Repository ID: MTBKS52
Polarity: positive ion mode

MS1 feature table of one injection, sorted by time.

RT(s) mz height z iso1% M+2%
857 442.441 1.0e1 - - -
857 581.607 1.5e1 - - -
858 576.528 3.0e1 - - -
858 479.441 1.5e1 - - -
858 498.484 1.4e1 - - -
858 573.437 1.2e1 - - -
858 101.008 8.1e0 - - -
859 178.990 1.3e1 - - -
859 483.471 1.3e1 - - -
859 108.022 1.2e1 - - -
859 621.588 1.1e1 - - -
859 566.563 3.3e1 - - -
859 554.554 2.1e1 - - -
859 102.029 7.1e0 - - -
860 245.882 1.8e1 - - -
860 495.480 1.6e1 - - -
860 100.509 6.8e1 - - -
860 113.015 5.3e1 - - -
860 522.508 2.6e1 - - -
860 597.598 1.3e1 - - -
861 114.018 1.6e1 - - -
863 143.964 8.4e1 - - -
863 595.644 1.4e1 - - -
863 356.286 1.1e1 - - -
863 440.409 1.2e1 - - -
863 178.993 1.1e1 - - -
863 565.605 7.1e0 - - -
864 355.287 4.5e1 - - -
864 286.909 2.1e1 - - -
865 646.647 2.6e1 - - -
865 558.514 2.1e1 - - -
866 145.958 2.9e1 - - -
866 662.609 1.5e1 - - -
866 139.988 6.7e1 - - -
866 154.983 2.7e1 - - -
867 110.021 6.8e1 - - -
867 566.552 3.0e1 - - -
867 604.534 1.7e1 - - -
867 142.983 2.1e1 - - -
867 635.617 1.3e1 - - -
867 200.984 6.1e0 - - -
868 113.017 4.1e1 - - -
868 520.479 3.7e1 - - -
868 521.490 2.6e1 - - -
868 492.451 4.6e1 - - -
869 112.521 4.4e1 - - -
869 145.956 2.9e1 - - -
869 538.509 2.3e1 - - -
869 100.011 2.0e1 - - -
869 486.413 1.0e1 - - -
869 538.539 3.8e1 - - -
869 142.001 1.4e1 - - -
870 551.518 1.9e1 - - -
870 525.504 1.6e1 - - -
870 487.387 2.5e1 - - -
870 624.684 1.7e1 - - -
871 101.072 4.9e1 - - -
871 608.625 4.0e1 - - -
871 684.640 9.2e0 - - -
872 546.507 3.2e1 - - -
872 158.957 3.1e1 - - -
872 630.606 1.8e1 - - -
872 102.091 8.1e0 - - -
873 144.985 2.2e1 - - -
873 101.010 1.3e1 - - -
874 581.566 1.6e1 - - -
875 508.494 4.7e1 - - -
875 559.481 1.8e1 - - -
875 662.655 1.6e1 - - -
875 521.452 1.5e1 - - -
875 479.467 1.3e1 - - -
875 579.549 1.8e1 - - -
876 560.542 2.9e1 - - -
876 100.016 2.5e1 - - -
877 110.020 6.7e1 - - -
877 622.611 3.3e1 - - -
877 139.991 6.1e1 - - -
877 631.606 1.2e1 - - -
878 454.420 2.9e1 - - -
878 558.504 2.7e1 - - -
878 731.404 1.8e1 - - -
878 101.520 7.1e0 - - -
878 524.522 4.2e1 - - -
878 195.997 2.2e1 - - -
879 101.075 4.5e1 - - -
879 544.505 2.9e1 - - -
879 256.262 2.3e1 - - -
879 476.429 1.8e1 - - -
879 102.032 9.7e0 - - -
880 165.982 1.6e1 - - -
880 158.966 3.3e1 - - -
880 142.995 2.5e1 - - -
880 582.640 1.6e1 - - -
881 139.994 5.6e1 - - -
881 154.972 2.9e1 - - -
881 523.513 2.6e1 - - -
881 549.559 1.3e1 - - -
881 143.961 7.2e1 - - -
881 492.460 4.6e1 - - -
881 579.564 2.4e1 - - -
882 525.523 3.5e1 - - -
882 596.599 2.9e1 - - -
882 112.519 5.7e1 - - -
882 562.531 4.6e1 - - -
883 520.499 6.8e1 - - -
883 655.615 1.1e1 - - -
883 574.530 3.8e1 - - -
883 652.622 1.6e1 - - -
884 482.462 4.6e1 - - -
884 313.905 2.2e1 - - -
884 545.439 1.2e1 - - -
884 140.999 5.5e1 - - -
884 532.466 3.9e1 - - -
885 536.528 5.6e1 - - -
885 511.459 1.6e1 - - -
885 110.023 6.2e1 - - -
885 564.556 6.0e1 - - -
886 576.561 5.5e1 - - -
886 443.331 1.6e1 - - -
886 491.432 1.2e1 - - -
886 682.668 1.1e1 - - -
886 154.971 3.2e1 - - -
886 490.405 1.5e1 - - -
886 185.984 1.4e1 - - -
887 589.562 2.1e1 - - -
887 520.484 6.6e1 - - -
887 604.558 4.6e1 - - -
888 454.445 2.7e1 - - -
888 594.580 6.5e1 - - -
888 492.456 4.3e1 - - -
888 602.551 2.7e1 - - -
888 663.650 1.6e1 - - -
889 566.569 6.2e1 - - -
889 578.555 5.8e1 - - -
889 187.991 1.9e1 - - -
889 284.910 6.3e1 - - -
890 494.472 6.8e1 - - -
890 601.607 1.2e1 - - -
890 112.518 6.7e1 - - -
890 524.521 6.4e1 - - -
890 562.529 6.0e1 - - -
890 680.667 1.3e1 - - -
891 522.501 8.6e1 - - -
891 668.703 1.3e1 - - -
891 518.475 4.3e1 - - -
891 556.561 2.1e1 - - -
891 639.675 1.9e1 - - -
891 633.664 1.7e1 - - -
892 536.527 7.5e1 - - -
892 243.892 4.3e1 - - -
892 497.494 3.3e1 - - -
892 605.599 2.2e1 - - -
892 100.009 1.9e1 - - -
892 142.991 2.5e1 - - -
893 676.672 2.9e1 - - -
893 158.961 2.0e1 - - -
893 528.426 9.3e0 - - -
893 662.652 3.5e1 - - -
893 402.814 1.0e1 - - -
894 568.590 5.3e1 - - -
894 481.458 2.6e1 - - -
894 442.427 2.4e1 - - -
894 476.421 2.2e1 - - -
894 500.492 2.0e1 - - -
895 524.520 7.7e1 - - -
896 607.598 3.7e1 - - -
896 704.739 1.8e1 - - -
897 522.508 8.8e1 - - -
897 592.580 6.4e1 - - -
897 114.014 2.4e1 - - -
897 498.502 5.7e1 - - -
897 511.511 3.9e1 - - -
897 483.483 2.7e1 - - -
897 628.541 2.0e1 - - -
898 558.495 3.8e1 - - -
898 576.544 7.5e1 - - -
898 539.537 4.4e1 - - -
898 504.446 3.4e1 - - -
898 661.668 2.6e1 - - -
898 113.521 1.8e1 - - -
899 594.595 7.2e1 - - -
899 113.970 2.7e1 - - -
899 284.914 8.1e1 - - -
899 484.491 4.9e1 - - -
899 533.496 3.6e1 - - -
899 454.425 2.4e1 - - -
900 657.596 1.7e1 - - -
900 551.544 5.1e1 - - -
901 608.615 6.9e1 - - -
901 658.619 3.2e1 - - -
901 399.323 2.0e1 - - -
901 568.575 6.2e1 - - -
901 142.991 4.8e1 - - -
901 486.477 2.2e1 - - -
902 114.020 3.4e1 - - -
902 584.490 2.7e1 - - -
903 636.631 6.1e1 - - -
903 101.510 4.1e1 - - -
903 113.962 3.1e1 - - -
903 593.585 3.6e1 - - -
904 578.556 8.5e1 - - -
904 606.592 7.8e1 - - -
904 670.583 2.4e1 - - -
904 517.449 1.7e1 - - -
904 654.691 1.7e1 - - -
904 466.439 4.1e1 - - -
904 551.519 3.9e1 - - -
904 600.542 3.9e1 - - -
904 609.622 3.8e1 - - -
904 635.641 3.4e1 - - -
904 507.461 2.8e1 - - -
905 520.487 7.6e1 - - -
905 185.987 3.0e1 - - -
906 492.453 6.3e1 - - -
906 684.634 2.6e1 - - -
906 188.980 2.5e1 - - -
907 558.510 4.6e1 - - -
907 224.990 4.5e1 - - -
907 602.570 6.4e1 - - -
907 638.640 4.2e1 - - -
907 113.523 2.5e1 - - -
908 413.297 3.1e1 - - -
908 674.659 4.9e1 - - -
908 113.969 3.4e1 - - -
908 661.673 2.3e1 - - -
909 506.469 6.9e1 - - -
909 142.995 4.6e1 - - -
909 472.475 2.4e1 - - -
909 482.466 6.5e1 - - -
910 702.679 3.3e1 - - -
910 516.406 2.9e1 - - -
910 111.326 1.2e1 - - -
910 591.566 4.2e1 - - -
910 103.965 1.9e1 - - -
910 649.579 1.5e1 - - -
911 442.429 2.1e1 - - -
911 652.739 2.0e1 - - -
912 593.573 4.3e1 - - -
912 499.495 2.7e1 - - -
912 494.807 2.6e1 - - -
912 565.565 6.0e1 - - -
912 632.622 5.8e1 - - -
912 694.688 2.4e1 - - -
912 195.995 2.0e1 - - -
913 145.963 7.6e1 - - -
913 527.533 4.3e1 - - -
913 601.565 3.6e1 - - -
913 113.963 3.0e1 - - -
913 646.626 6.3e1 - - -
913 710.631 1.7e1 - - -
914 586.514 5.9e1 - - -
914 715.684 1.5e1 - - -
914 142.995 4.8e1 - - -
914 740.710 1.6e1 - - -
914 699.663 1.5e1 - - -
915 532.490 8.0e1 - - -
915 100.014 6.7e1 - - -
915 636.609 4.6e1 - - -
915 502.448 2.6e1 - - -
915 568.583 8.1e1 - - -
915 468.458 4.9e1 - - -
915 111.280 2.5e1 - - -
916 110.523 2.6e1 - - -
916 689.712 1.7e1 - - -
917 482.487 6.4e1 - - -
917 535.509 5.2e1 - - -
917 527.531 4.3e1 - - -
917 483.459 2.2e1 - - -
918 101.012 3.4e1 - - -
918 509.538 2.4e1 - - -
919 470.475 4.1e1 - - -
919 145.958 6.3e1 - - -
919 674.662 5.9e1 - - -
920 146.988 4.1e1 - - -
920 188.980 2.3e1 - - -
920 156.985 1.5e1 - - -
920 593.580 6.7e1 - - -
920 495.484 3.6e1 - - -
921 498.495 7.3e1 - - -
921 586.525 6.5e1 - - -
921 689.734 1.7e1 - - -
922 144.985 8.4e1 - - -
922 646.630 7.6e1 - - -
922 383.272 4.8e1 - - -
922 700.637 2.3e1 - - -
922 643.581 2.1e1 - - -
922 519.443 1.8e1 - - -
923 539.538 8.2e1 - - -
923 532.480 6.9e1 - - -
923 543.526 2.7e1 - - -
923 146.985 4.7e1 - - -
923 113.964 3.3e1 - - -
923 485.494 2.9e1 - - -
923 720.730 2.0e1 - - -
924 101.510 3.2e1 - - -
924 567.568 7.2e1 - - -
924 623.616 5.0e1 - - -
924 100.011 4.9e1 - - -
925 471.313 2.8e1 - - -
925 551.537 7.6e1 - - -
925 617.563 5.2e1 - - -
925 688.692 5.1e1 - - -
925 649.647 4.0e1 - - -
925 114.018 3.4e1 - - -
926 511.504 5.1e1 - - -
927 616.589 8.3e1 - - -
927 541.550 5.3e1 - - -
927 103.958 2.4e1 - - -
928 569.583 4.7e1 - - -
928 110.515 1.9e1 - - -
928 659.653 3.1e1 - - -
929 551.539 8.4e1 - - -
929 567.563 7.5e1 - - -
929 617.568 3.8e1 - - -
929 519.469 3.4e1 - - -
930 654.654 4.7e1 - - -
931 637.649 4.5e1 - - -
931 284.896 3.5e1 - - -
932 145.957 5.5e1 - - -
932 547.497 4.0e1 - - -
932 515.411 2.1e1 - - -
932 523.500 7.0e1 - - -
932 688.654 4.1e1 - - -
932 657.595 2.3e1 - - -
933 464.408 2.4e1 - - -
933 748.762 1.3e1 - - -
933 584.581 6.2e1 - - -
934 521.484 4.5e1 - - -
934 666.677 4.7e1 - - -
934 443.321 2.8e1 - - -
935 617.592 5.5e1 - - -
935 632.591 8.5e1 - - -
936 595.607 7.3e1 - - -
936 484.476 6.3e1 - - -
936 521.494 5.3e1 - - -
936 500.491 4.1e1 - - -
936 284.911 3.8e1 - - -
936 525.526 7.7e1 - - -
937 605.574 6.9e1 - - -
937 710.683 3.0e1 - - -
937 708.689 2.3e1 - - -
937 688.678 5.7e1 - - -
937 158.968 4.2e1 - - -
938 551.534 8.4e1 - - -
938 146.984 4.5e1 - - -
938 110.519 1.7e1 - - -
938 185.993 2.3e1 - - -
938 613.507 2.2e1 - - -
939 535.521 5.2e1 - - -
939 698.650 3.6e1 - - -
939 734.711 2.1e1 - - -
939 102.086 2.1e1 - - -
939 537.528 7.7e1 - - -
939 676.668 7.0e1 - - -
940 575.534 7.3e1 - - -
940 666.662 6.5e1 - - -
940 103.958 2.6e1 - - -
940 617.598 6.9e1 - - -
941 573.480 5.5e1 - - -
941 145.956 4.8e1 - - -
941 671.604 2.6e1 - - -
942 681.681 2.6e1 - - -
942 101.015 2.5e1 - - -
942 677.659 3.4e1 - - -
942 519.456 3.3e1 - - -
943 593.592 8.0e1 - - -
943 693.677 3.8e1 - - -
944 584.568 8.1e1 - - -
944 482.475 7.1e1 - - -
944 525.509 6.9e1 - - -
944 649.650 5.9e1 - - -
944 556.558 5.2e1 - - -
944 627.549 2.3e1 - - -
944 100.011 3.7e1 - - -
944 573.413 3.2e1 - - -
944 427.333 3.0e1 - - -
945 600.566 8.6e1 - - -
945 523.500 6.1e1 - - -
945 140.991 5.8e1 - - -
945 937.555 3.3e1 - - -
945 110.521 1.7e1 - - -
945 518.470 5.3e1 - - -
946 676.725 4.8e1 - - -
946 714.684 4.7e1 - - -
946 692.666 3.7e1 - - -
947 640.608 8.5e1 - - -
947 611.619 6.1e1 - - -
947 694.704 3.6e1 - - -
947 730.707 3.5e1 - - -
948 619.584 7.6e1 - - -
948 601.556 4.9e1 - - -
948 102.090 2.1e1 - - -
948 185.980 2.0e1 - - -
949 666.693 5.9e1 - - -
949 570.493 3.5e1 - - -
949 112.517 6.5e1 - - -
949 545.469 3.6e1 - - -
950 614.559 8.4e1 - - -
950 498.505 8.2e1 - - -
950 506.471 7.0e1 - - -
